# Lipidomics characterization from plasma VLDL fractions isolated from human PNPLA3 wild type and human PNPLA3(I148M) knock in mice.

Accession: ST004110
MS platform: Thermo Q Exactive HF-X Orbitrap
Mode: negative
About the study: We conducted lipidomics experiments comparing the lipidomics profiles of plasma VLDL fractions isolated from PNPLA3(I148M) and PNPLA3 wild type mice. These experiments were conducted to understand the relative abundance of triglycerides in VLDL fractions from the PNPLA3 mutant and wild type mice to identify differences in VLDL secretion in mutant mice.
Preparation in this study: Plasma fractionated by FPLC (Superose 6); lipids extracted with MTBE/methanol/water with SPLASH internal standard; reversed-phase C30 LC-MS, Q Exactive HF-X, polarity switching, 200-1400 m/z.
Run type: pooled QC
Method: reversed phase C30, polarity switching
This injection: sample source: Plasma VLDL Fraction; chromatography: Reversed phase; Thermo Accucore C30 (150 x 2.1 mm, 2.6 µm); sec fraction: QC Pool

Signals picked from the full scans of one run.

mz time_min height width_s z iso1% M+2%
316.9603 1.02 2.1e5 7 - - -
306.9193 1.02 2.1e5 7 - - -
219.8623 1.02 1.9e5 4 - - -
218.9651 1.02 1.4e5 5 - - -
349.8825 1.02 1.2e5 3 - - -
458.9131 1.02 1.2e5 13 - - -
542.8497 1.02 1.0e5 21 - - -
248.9536 1.03 2.5e5 28 - - -
216.9851 1.03 1.6e5 6 - - -
508.8882 1.03 1.1e5 18 - - -
530.8297 1.03 8.7e4 15 - - -
222.8781 1.03 8.2e4 4 - - -
494.8715 1.05 1.7e5 15 - - -
528.8325 1.05 9.9e4 17 - - -
544.8456 1.06 8.9e4 16 - - -
269.0238 1.06 8.0e4 4 - - -
526.8349 1.06 7.2e4 16 - - -
298.9432 1.08 1.7e5 13 - - -
462.9074 1.08 7.6e4 17 - - -
241.1444 1.09 1.2e5 15 - - -
496.8682 1.09 1.2e5 16 - - -
492.8743 1.09 1.2e5 16 - - -
452.9232 1.09 7.4e4 14 - - -
244.9081 1.11 2.3e5 11 - - -
284.1141 1.11 9.1e4 7 - - -
248.8294 1.11 6.8e4 12 - - -
246.9057 1.12 1.9e5 13 - - -
460.9104 1.12 1.4e5 15 - - -
251.0960 1.12 9.2e4 7 - - -
248.9446 1.14 1.6e5 10 - - -
510.8831 1.14 1.5e5 14 - - -
212.1006 1.14 6.5e4 10 - - -
259.8159 1.15 6.5e4 14 - - -
227.0713 1.17 2.9e5 9 1 13 -
384.9358 1.17 9.8e4 24 - - -
374.9067 1.17 9.6e4 10 - - -
442.8946 1.17 6.7e4 12 - - -
351.0468 1.17 6.5e4 11 - - -
447.1348 1.19 2.8e5 10 1 22 -
411.1606 1.19 1.7e5 11 1 31 -
228.1601 1.20 1.1e5 10 - - -
238.0722 1.20 8.4e4 8 - - -
237.0757 1.20 6.4e4 15 - - -
458.8952 1.22 7.7e4 25 - - -
269.1400 1.22 6.5e4 10 - - -
333.1137 1.23 6.3e4 14 - - -
213.0555 1.26 1.4e5 9 - - -
224.8033 1.26 8.0e4 63 - - -
448.0422 1.28 2.7e5 8 - - -
295.1553 1.28 1.5e5 10 - - -
201.1129 1.29 1.4e5 8 - - -
536.9750 1.31 2.8e5 10 - - -
538.9727 1.31 1.7e5 8 - - -
253.1445 1.31 1.5e5 11 - - -
209.1543 1.31 9.3e4 13 - - -
248.8281 1.31 6.3e4 15 - - -
373.9536 1.32 2.9e5 9 - - -
363.9251 1.32 1.8e5 11 1 25 77
375.9505 1.32 1.1e5 8 - - -
322.9708 1.32 1.0e5 7 - - -
248.9446 1.34 1.9e5 5 - - -
329.0298 1.34 1.4e5 9 - - -
251.0915 1.35 6.4e4 40 - - -
212.9647 1.35 6.4e4 60 - - -
309.1711 1.37 2.4e5 9 1 20 -
236.1054 1.38 9.2e4 11 - - -
248.9493 1.40 1.4e5 20 - - -
333.0770 1.40 1.0e5 12 - - -
221.1542 1.40 9.0e4 10 - - -
215.0509 1.44 7.9e4 7 - - -
349.8733 1.44 7.0e4 50 - - -
523.1017 1.46 1.9e5 9 1 37 -
248.9402 1.46 1.8e5 6 - - -
249.0019 1.46 1.8e5 5 - - -
317.0822 1.46 8.4e4 6 - - -
409.1084 1.47 2.8e5 7 1 33 -
242.0825 1.47 2.1e5 8 - - -
235.1701 1.47 6.2e4 8 - - -
282.0982 1.52 1.7e5 10 - - -
568.8927 1.52 6.6e4 5 - - -
248.9441 1.55 1.8e5 4 - - -
223.7978 1.55 1.1e5 52 - - -
437.9437 1.56 2.0e5 9 1 27 76
458.0015 1.59 1.2e5 9 - - -
497.0351 1.59 9.2e4 10 - - -
293.1399 1.61 1.2e5 9 - - -
377.0495 1.61 6.9e4 8 - - -
249.0411 1.62 2.6e5 6 - - -
403.0485 1.62 2.1e5 10 1 29 -
230.9558 1.62 9.9e4 13 - - -
313.0786 1.62 7.2e4 9 - - -
285.9092 1.62 6.2e4 41 - - -
248.8297 1.64 6.8e4 9 - - -
387.0767 1.64 6.3e4 5 - - -
289.0874 1.65 1.1e5 8 - - -
215.8682 1.71 1.5e5 4 - - -
222.8975 1.71 6.9e4 68 - - -
224.8919 1.76 7.2e4 11 - - -
233.1543 1.76 6.9e4 18 - - -
221.8004 1.77 8.0e4 61 - - -
249.0057 1.82 2.0e5 16 - - -
248.9373 1.82 9.8e4 4 - - -
249.0097 1.86 9.7e4 11 - - -
248.8275 1.86 6.8e4 26 - - -
249.9639 1.86 6.5e4 14 - - -
380.9310 1.86 6.4e4 7 - - -
248.9425 1.91 2.0e5 23 - - -
249.0019 1.92 1.9e5 7 - - -
250.9806 1.92 1.2e5 9 - - -
309.1741 1.94 9.4e4 9 - - -
339.9044 1.98 1.2e5 152 - - -
249.1177 1.98 6.7e4 107 - - -
249.0058 2.03 2.0e5 5 - - -
346.1452 2.03 9.3e4 9 - - -
248.9450 2.04 2.0e5 5 - - -
369.8784 2.04 1.2e5 19 - - -
283.1915 2.04 7.2e4 13 - - -
229.0079 2.06 6.7e4 28 - - -
451.0684 2.09 8.6e4 11 - - -
511.9630 2.09 6.2e4 9 - - -
521.9913 2.10 1.8e5 11 1 42 51
571.0541 2.10 9.6e4 12 1 50 -
532.0199 2.12 1.3e5 10 1 44 -
545.0547 2.12 6.7e4 12 - - -
331.9730 2.13 7.3e4 33 - - -
256.9553 2.15 1.3e5 34 - - -
424.8883 2.22 8.9e4 28 - - -
514.8938 2.22 7.5e4 17 - - -
538.3159 2.27 1.0e5 11 - - -
250.1450 2.27 1.0e5 10 - - -
525.2820 2.28 9.0e4 13 - - -
466.9446 2.28 6.3e4 52 - - -
456.8981 2.30 7.1e4 63 - - -
327.1806 2.33 6.3e4 9 - - -
244.0553 2.34 6.6e4 47 - - -
314.9092 2.39 2.7e5 226 - - -
212.8816 2.39 2.2e5 4 - - -
248.9445 2.45 1.7e5 17 - - -
227.9064 2.46 9.8e4 6 - - -
248.9536 2.48 2.8e5 59 - - -
262.9894 2.48 6.3e4 70 - - -
521.9913 2.49 1.9e5 4 - - -
257.9394 2.49 1.8e5 7 - - -
362.8758 2.49 1.7e5 7 - - -
223.7978 2.49 9.8e4 8 - - -
225.9081 2.49 9.6e4 23 - - -
272.8989 2.49 7.7e4 14 - - -
239.9028 2.49 7.7e4 22 - - -
200.9189 2.49 6.3e4 26 - - -
392.8197 2.51 7.8e4 49 - - -
248.9323 2.51 7.8e4 8 - - -
250.9811 2.52 2.7e5 5 - - -
249.0061 2.52 2.4e5 12 - - -
500.2790 2.52 1.9e5 14 1 32 -
513.9595 2.52 1.2e5 4 - - -
285.9090 2.52 1.2e5 6 - - -
485.1399 2.54 9.3e4 5 - - -
534.9311 2.54 6.4e4 30 - - -
249.1167 2.55 6.5e4 42 - - -
264.1609 2.58 9.2e4 23 - - -
248.7297 2.62 7.5e4 10 - - -
476.2785 2.63 1.0e5 11 - - -
250.1591 2.68 7.1e4 49 - - -
249.0025 2.73 2.1e5 35 - - -
248.9448 2.75 1.8e5 22 - - -
378.9328 2.76 1.1e5 41 - - -
249.9639 2.76 7.1e4 14 - - -
640.8102 2.84 7.4e4 41 - - -
357.9045 2.84 6.7e4 86 - - -
452.9232 2.86 6.9e4 17 - - -
590.3465 2.87 7.0e4 12 - - -
340.2035 2.91 6.2e4 20 - - -
542.8527 2.94 6.3e4 32 - - -
587.9792 2.96 2.7e5 4 - - -
663.9984 2.96 2.6e5 5 - - -
645.0734 2.96 1.5e5 10 - - -
976.1520 2.96 9.0e4 6 1 87 -
223.0283 2.97 1.4e5 9 - - -
619.0736 2.97 8.6e4 10 - - -
339.2003 3.00 2.5e5 23 - - -
619.1170 3.00 1.1e5 8 - - -
507.1216 3.00 1.0e5 8 - - -
525.0869 3.00 1.0e5 12 1 46 -
646.0738 3.00 7.4e4 8 1 63 -
552.0871 3.02 1.8e5 12 1 58 -
248.9535 3.06 2.2e5 13 - - -
248.9492 3.06 1.4e5 27 - - -
248.9404 3.08 2.3e5 31 - - -
224.8909 3.08 9.2e4 51 - - -
608.3189 3.19 1.7e5 10 1 32 -
621.8677 3.19 6.6e4 19 - - -
540.9238 3.19 6.2e4 64 - - -
371.1188 3.20 9.7e4 24 - - -
272.0506 3.20 8.5e4 19 - - -
371.8761 3.20 7.6e4 24 - - -
248.7292 3.20 6.4e4 11 - - -
249.9639 3.22 6.9e4 14 - - -
372.1140 3.23 6.2e4 8 - - -
534.9314 3.25 6.8e4 52 - - -
562.8744 3.32 2.7e5 69 - - -
452.2789 3.32 1.7e5 8 - - -
248.9370 3.32 9.0e4 8 - - -
247.1054 3.32 7.7e4 25 - - -
508.8931 3.32 7.6e4 28 - - -
346.9974 3.32 7.5e4 7 - - -
642.8071 3.32 6.4e4 35 - - -
249.9636 3.34 7.3e4 7 - - -
610.8426 3.35 9.6e4 84 - - -
582.9088 3.35 7.8e4 99 - - -
316.0961 3.35 6.6e4 33 - - -
600.9199 3.35 6.4e4 8 - - -
224.8939 3.37 9.6e4 26 - - -
641.3788 3.37 8.7e4 13 1 49 -
556.8710 3.37 6.2e4 16 - - -
513.3694 3.38 1.6e5 9 1 27 -
616.8701 3.38 7.2e4 37 - - -
249.2142 3.38 7.0e4 22 - - -
576.8823 3.38 6.9e4 35 - - -
650.4047 3.38 6.2e4 6 - - -
590.8974 3.40 6.9e4 32 - - -
634.8805 3.41 6.7e4 33 - - -
486.9521 3.43 6.4e4 32 - - -
242.1764 3.44 6.5e4 35 - - -
249.9638 3.46 6.9e4 10 - - -
238.0079 3.49 1.5e5 77 - - -
484.3322 3.52 7.8e4 7 - - -
638.8130 3.52 6.4e4 45 - - -
248.9535 3.53 2.8e5 23 - - -
250.1590 3.53 6.9e4 51 - - -
248.7295 3.56 8.2e4 21 - - -
478.2944 3.58 7.6e4 11 - - -
248.8289 3.59 7.9e4 96 - - -
249.9638 3.59 6.2e4 10 - - -
304.9143 3.61 8.4e4 34 - - -
728.4364 3.65 7.0e4 7 - - -
334.0263 3.65 6.4e4 9 - - -
251.0916 3.65 6.2e4 50 - - -
350.2704 3.67 2.1e5 8 1 24 -
229.0080 3.67 6.7e4 41 - - -
249.1165 3.68 8.0e4 35 - - -
514.9214 3.70 7.6e4 65 - - -
262.9895 3.70 7.0e4 80 - - -
634.8808 3.70 6.5e4 13 - - -
249.9637 3.71 6.8e4 7 - - -
249.0059 3.74 2.5e5 21 - - -
248.9368 3.74 1.2e5 20 - - -
224.8899 3.74 1.1e5 19 - - -
244.0553 3.76 8.1e4 63 - - -
248.8277 3.76 7.3e4 9 - - -
844.9481 3.76 6.7e4 61 - - -
249.9639 3.79 6.2e4 5 - - -
249.0103 3.80 8.2e4 10 - - -
681.4186 3.82 6.2e4 16 - - -
542.8530 3.83 7.6e4 61 - - -
680.4151 3.86 2.1e5 14 - - -
522.9097 3.86 6.5e4 71 - - -
556.8709 3.88 7.5e4 19 - - -
337.9062 3.89 2.8e5 187 - - -
224.8936 3.91 9.1e4 47 - - -
554.3467 3.95 1.1e5 10 - - -
590.8974 4.00 7.2e4 21 - - -
472.9110 4.04 6.2e4 43 - - -
248.8287 4.07 8.3e4 38 - - -
347.8757 4.09 6.9e4 9 - - -
586.8379 4.09 6.5e4 54 - - -
362.8759 4.12 2.9e5 4 - - -
249.0022 4.12 2.1e5 16 - - -
212.8817 4.12 1.9e5 6 - - -
285.9091 4.12 1.6e5 4 - - -
239.9028 4.12 1.2e5 14 - - -
392.8199 4.12 6.6e4 40 - - -
247.7959 4.18 7.1e4 17 - - -
242.1764 4.18 6.7e4 40 - - -
224.8901 4.19 9.8e4 19 - - -
304.9143 4.24 6.5e4 13 - - -
452.9231 4.27 6.6e4 50 - - -
249.0064 4.30 2.6e5 40 - - -
248.9445 4.31 2.4e5 20 - - -
480.9606 4.31 7.4e4 9 - - -
249.2141 4.31 6.8e4 10 - - -
582.9090 4.32 8.7e4 36 - - -
534.9313 4.32 8.4e4 116 - - -
338.2705 4.34 1.5e5 7 - - -
1141.2398 4.37 6.9e4 5 1 102 99
584.8410 4.37 6.2e4 41 - - -
313.0786 4.38 2.1e5 11 - - -
693.1357 4.38 1.7e5 11 1 52 34
240.0587 4.38 9.5e4 5 - - -
693.0935 4.38 7.3e4 13 - - -
506.8717 4.38 6.7e4 91 - - -
212.9789 4.38 6.5e4 28 - - -
249.9637 4.38 6.2e4 14 - - -
720.0934 4.40 6.2e4 4 - - -
672.0271 4.41 1.8e5 3 - - -
671.0303 4.41 1.7e5 3 - - -
681.0585 4.41 9.5e4 6 - - -
249.0504 4.43 2.7e5 17 - - -
248.9379 4.46 2.0e5 5 - - -
294.9538 4.46 7.0e4 39 - - -
490.8586 4.49 7.0e4 47 - - -
248.7298 4.54 8.6e4 40 - - -
248.8305 4.57 9.1e4 26 - - -
233.9308 4.58 2.0e5 7 - - -
210.8838 4.58 1.6e5 4 - - -
236.9297 4.58 1.3e5 7 - - -
212.8817 4.58 1.2e5 6 - - -
257.9395 4.58 9.4e4 11 - - -
326.2702 4.61 1.0e5 7 - - -
844.9486 4.62 6.4e4 43 - - -
248.9401 4.65 2.4e5 11 - - -
212.9649 4.65 6.9e4 28 - - -
224.8946 4.70 9.6e4 5 - - -
249.0025 4.73 2.4e5 22 - - -
227.0280 4.75 8.0e4 159 - - -
249.1163 4.78 8.6e4 9 - - -
304.9142 4.78 7.3e4 38 - - -
694.4304 4.78 6.3e4 14 - - -
554.9391 4.82 6.6e4 34 - - -
247.7958 4.83 6.6e4 7 - - -
573.8909 4.86 6.5e4 18 - - -
248.9447 4.89 2.0e5 7 - - -
587.9066 4.89 6.3e4 14 - - -
590.8976 4.92 6.9e4 69 - - -
248.8275 4.95 8.6e4 56 - - -
393.9432 4.95 6.2e4 26 - - -
272.0509 4.97 6.6e4 13 - - -
540.9236 4.98 1.0e5 51 - - -
636.3499 4.98 9.5e4 13 - - -
576.8825 4.98 7.1e4 88 - - -
383.0800 4.98 7.1e4 17 - - -
285.9090 4.98 6.8e4 42 - - -
508.3412 5.00 1.4e5 13 - - -
658.8198 5.00 1.1e5 39 - - -
249.9639 5.00 7.4e4 17 - - -
316.0960 5.00 7.4e4 38 - - -
249.0035 5.01 2.5e5 12 - - -
610.8428 5.01 9.2e4 30 - - -
642.8070 5.04 9.5e4 34 - - -
362.9414 5.04 6.5e4 18 - - -
262.9895 5.06 7.4e4 32 - - -
668.8421 5.06 6.4e4 22 - - -
594.3784 5.07 8.0e4 13 - - -
244.0553 5.07 7.8e4 42 - - -
248.8315 5.09 7.7e4 25 - - -
251.0916 5.09 7.1e4 81 - - -
248.9403 5.10 2.5e5 8 - - -
247.7959 5.10 6.6e4 11 - - -
632.8836 5.12 7.8e4 18 - - -
248.7303 5.12 7.1e4 11 - - -
249.9639 5.12 6.8e4 10 - - -
584.8408 5.12 6.6e4 10 - - -
638.8124 5.13 8.6e4 55 - - -
212.9789 5.13 7.1e4 12 - - -
480.3100 5.18 2.1e5 8 - - -
634.8805 5.21 7.4e4 39 - - -
582.8825 5.21 6.5e4 38 - - -
248.9493 5.22 1.9e5 72 - - -
248.9369 5.22 9.6e4 4 - - -
249.0059 5.24 2.5e5 4 - - -
248.9449 5.25 2.7e5 4 - - -
294.9537 5.27 6.5e4 46 - - -
242.1764 5.28 7.0e4 7 - - -
248.9407 5.30 2.6e5 4 - - -
249.0099 5.30 1.2e5 5 - - -
304.9142 5.31 6.2e4 11 - - -
249.0018 5.32 2.1e5 5 - - -
494.8528 5.34 6.6e4 26 - - -
249.0062 5.38 2.9e5 10 - - -
248.9368 5.38 1.2e5 4 - - -
247.7959 5.38 9.4e4 14 - - -
250.1591 5.38 8.9e4 20 - - -
250.9803 5.38 7.3e4 7 - - -
668.8414 5.38 6.3e4 21 - - -
224.8936 5.40 9.8e4 26 - - -
208.0725 5.40 7.3e4 14 - - -
248.7293 5.41 6.2e4 11 - - -
440.8894 5.46 6.3e4 13 - - -
219.0983 5.49 1.1e5 41 - - -
542.8526 5.55 9.0e4 22 - - -
249.9636 5.56 6.7e4 15 - - -
248.9434 5.59 2.4e5 15 - - -
233.9308 5.61 2.5e5 4 - - -
225.8969 5.61 2.0e5 5 - - -
250.9804 5.61 1.1e5 29 - - -
486.9518 5.61 7.6e4 65 - - -
362.8759 5.61 6.8e4 12 - - -
490.8588 5.64 7.8e4 21 - - -
248.9390 5.67 2.0e5 4 - - -
249.0016 5.68 2.5e5 9 - - -
262.9895 5.68 8.2e4 38 - - -
249.0139 5.68 7.3e4 7 - - -
522.9097 5.70 6.2e4 28 - - -
230.9559 5.71 7.1e4 22 - - -
249.9638 5.74 6.5e4 13 - - -
590.8965 5.76 6.6e4 5 - - -
548.9479 5.81 6.2e4 11 - - -
226.9655 5.82 8.7e4 45 - - -
248.9493 5.83 2.1e5 23 - - -
304.9142 5.85 8.9e4 31 - - -
247.7958 5.85 7.2e4 49 - - -
